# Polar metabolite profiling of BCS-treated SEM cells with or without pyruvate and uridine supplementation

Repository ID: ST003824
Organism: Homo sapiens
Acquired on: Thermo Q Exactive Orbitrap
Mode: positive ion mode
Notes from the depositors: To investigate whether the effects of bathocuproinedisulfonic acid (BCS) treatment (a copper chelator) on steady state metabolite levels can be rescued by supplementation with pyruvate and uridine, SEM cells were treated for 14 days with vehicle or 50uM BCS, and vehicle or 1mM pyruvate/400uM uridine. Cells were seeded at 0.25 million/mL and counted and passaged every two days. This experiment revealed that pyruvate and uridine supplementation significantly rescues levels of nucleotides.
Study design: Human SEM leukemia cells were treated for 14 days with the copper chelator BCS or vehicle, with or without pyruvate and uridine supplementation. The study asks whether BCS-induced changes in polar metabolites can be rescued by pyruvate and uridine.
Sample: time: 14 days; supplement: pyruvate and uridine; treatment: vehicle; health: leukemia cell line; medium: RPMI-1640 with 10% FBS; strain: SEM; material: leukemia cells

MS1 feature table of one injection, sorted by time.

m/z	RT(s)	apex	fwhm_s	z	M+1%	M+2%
238.199	39	7.7e4	58	-	-	-
237.195	46	5.0e5	57	-	-	-
182.190	61	2.6e5	43	-	-	-
199.216	62	5.8e4	28	-	-	-
211.180	75	5.0e4	52	-	-	-
179.125	97	1.4e5	68	-	-	-
387.287	101	2.7e5	8	-	-	-
884.535	103	5.9e5	8	-	-	-
886.547	103	5.8e5	6	-	-	-
885.539	103	5.8e5	7	-	-	-
339.287	103	3.4e5	9	-	-	-
241.059	103	1.5e5	9	-	-	-
575.500	103	1.4e5	7	-	-	-
531.406	103	6.1e4	6	-	-	-
901.337	104	4.9e5	7	-	-	-
749.521	104	4.4e5	9	-	-	-
930.600	104	3.8e5	4	1	46	-
87.839	104	3.8e5	7	-	-	-
280.262	104	3.0e5	19	-	-	-
684.547	104	2.9e5	6	-	-	-
100.509	104	2.8e5	6	-	-	-
932.616	104	2.5e5	6	1	65	-
721.500	104	2.5e5	6	-	-	-
928.583	104	2.2e5	4	-	-	-
599.501	104	2.2e5	6	-	-	-
865.568	104	2.0e5	6	-	-	-
87.950	104	1.7e5	6	-	-	-
910.542	104	1.3e5	6	-	-	-
651.529	104	1.2e5	6	-	-	-
89.841	106	6.1e5	7	-	-	-
87.622	106	6.1e5	4	-	-	-
658.287	106	5.5e5	6	1	31	-
748.517	106	5.2e5	9	-	-	-
676.294	106	4.7e5	9	-	-	-
880.579	106	4.6e5	10	1	58	-
90.176	106	4.3e5	6	-	-	-
722.504	106	3.2e5	6	-	-	-
672.267	106	3.0e5	6	-	-	-
85.170	106	2.0e5	7	-	-	-
758.213	106	1.8e5	6	-	-	-
